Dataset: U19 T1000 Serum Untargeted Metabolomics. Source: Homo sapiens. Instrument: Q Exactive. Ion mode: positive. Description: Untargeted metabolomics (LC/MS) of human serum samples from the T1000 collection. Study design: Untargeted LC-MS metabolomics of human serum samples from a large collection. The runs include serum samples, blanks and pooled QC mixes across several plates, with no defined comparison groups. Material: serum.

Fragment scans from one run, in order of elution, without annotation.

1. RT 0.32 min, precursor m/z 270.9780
80.948 100
82.945 19
104.993 3
135.003 38
213.000 14
234.982 22

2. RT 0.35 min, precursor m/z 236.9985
62.982 10
82.945 8
90.977 13
103.013 13
132.988 67
169.986 9
176.066 100
177.070 15
202.071 8
236.998 16

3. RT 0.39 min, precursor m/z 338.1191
80.948 6
82.945 4
135.003 16
164.921 7
176.066 100
177.062 3
177.070 6
218.077 4
248.087 11
338.119 3

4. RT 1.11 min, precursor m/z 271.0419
84.960 6
90.977 100
103.039 16
105.004 7
132.081 5
133.086 5
174.901 6
192.911 8
225.036 9
256.046 12

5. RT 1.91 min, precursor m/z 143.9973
72.081 4
84.960 100
100.112 20
102.970 13
114.115 14
120.981 4
121.966 4

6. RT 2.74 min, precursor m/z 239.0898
60.081 4
84.960 4
179.071 96
180.074 9
193.087 100
194.090 11
196.098 4
216.950 4
221.081 15
239.090 69

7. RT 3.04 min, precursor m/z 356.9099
80.948 6
90.977 100
132.151 4
171.092 5
220.935 59
224.116 4
288.922 14
298.825 4
308.200 5
333.935 5

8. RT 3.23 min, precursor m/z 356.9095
62.910 3
72.081 3
80.948 5
90.977 100
187.960 4
193.894 4
220.935 56
259.965 5
266.871 5
288.922 27

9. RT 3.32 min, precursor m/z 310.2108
85.029 16
91.892 4
123.117 4
250.178 100
251.182 10

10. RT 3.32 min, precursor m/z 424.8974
90.977 100
91.891 7
94.032 8
161.132 7
170.991 6
220.935 63
279.187 6
288.922 46
410.668 7

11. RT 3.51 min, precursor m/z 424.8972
90.977 100
151.156 5
198.082 6
220.935 62
288.922 34

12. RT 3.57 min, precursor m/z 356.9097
90.977 100
122.113 3
220.935 66
288.922 21

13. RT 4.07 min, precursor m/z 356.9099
69.917 3
80.948 4
90.977 100
91.891 5
220.935 66
229.118 3
243.304 3
288.922 27

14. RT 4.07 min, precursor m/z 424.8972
90.977 100
101.060 14
190.124 5
220.935 61
221.939 10
273.918 5
288.922 35
292.256 5
338.340 5
395.317 5

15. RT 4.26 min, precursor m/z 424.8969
68.956 4
80.948 6
90.977 100
101.858 5
125.904 4
132.932 4
159.050 4
194.101 4
220.935 72
288.922 36

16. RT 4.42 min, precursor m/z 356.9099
80.948 5
90.977 100
220.935 58
288.922 32

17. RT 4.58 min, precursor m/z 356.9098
80.948 4
90.977 100
220.935 63
288.922 29

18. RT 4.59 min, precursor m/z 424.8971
80.948 6
81.900 3
83.866 3
90.977 100
220.935 46
266.247 4
288.922 24
392.807 3

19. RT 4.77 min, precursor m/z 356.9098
90.977 100
220.935 64
288.922 28

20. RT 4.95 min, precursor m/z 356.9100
80.948 4
90.977 100
220.935 53
288.922 28

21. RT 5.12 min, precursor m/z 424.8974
76.080 3
80.948 5
89.060 6
90.977 100
133.087 3
220.935 48
274.936 3
278.102 4
286.309 3
288.923 25

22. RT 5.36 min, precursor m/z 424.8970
80.948 4
85.049 3
90.977 100
91.891 7
91.893 4
142.996 3
145.046 4
220.935 53
288.922 31
354.996 4

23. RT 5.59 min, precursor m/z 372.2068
64.978 4
83.086 3
90.977 100
95.086 4
158.964 13
186.985 4
236.907 11
283.263 16
284.206 4
327.203 5

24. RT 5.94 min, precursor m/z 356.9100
69.070 4
85.065 4
87.081 3
90.977 100
121.102 4
220.935 60
288.922 25
305.247 9
341.269 8
353.388 5

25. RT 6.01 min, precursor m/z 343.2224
80.948 34
82.945 13
90.977 24
91.891 10
105.034 8
141.158 7
163.076 10
284.740 7
337.228 9
343.223 100

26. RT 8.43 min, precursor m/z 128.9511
77.999 16
86.007 7
87.004 100
88.953 9
96.009 8
111.969 4
113.964 49

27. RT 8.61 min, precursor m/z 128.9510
77.999 17
84.081 4
86.007 8
87.004 100
87.055 8
88.953 12
96.009 8
100.025 5
111.969 4
113.964 48

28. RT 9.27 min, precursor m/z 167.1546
84.960 100
102.970 14
125.987 5
143.997 5
167.155 11

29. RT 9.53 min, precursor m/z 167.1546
84.960 100
102.970 14
120.981 4
125.987 5
143.997 5
167.154 11
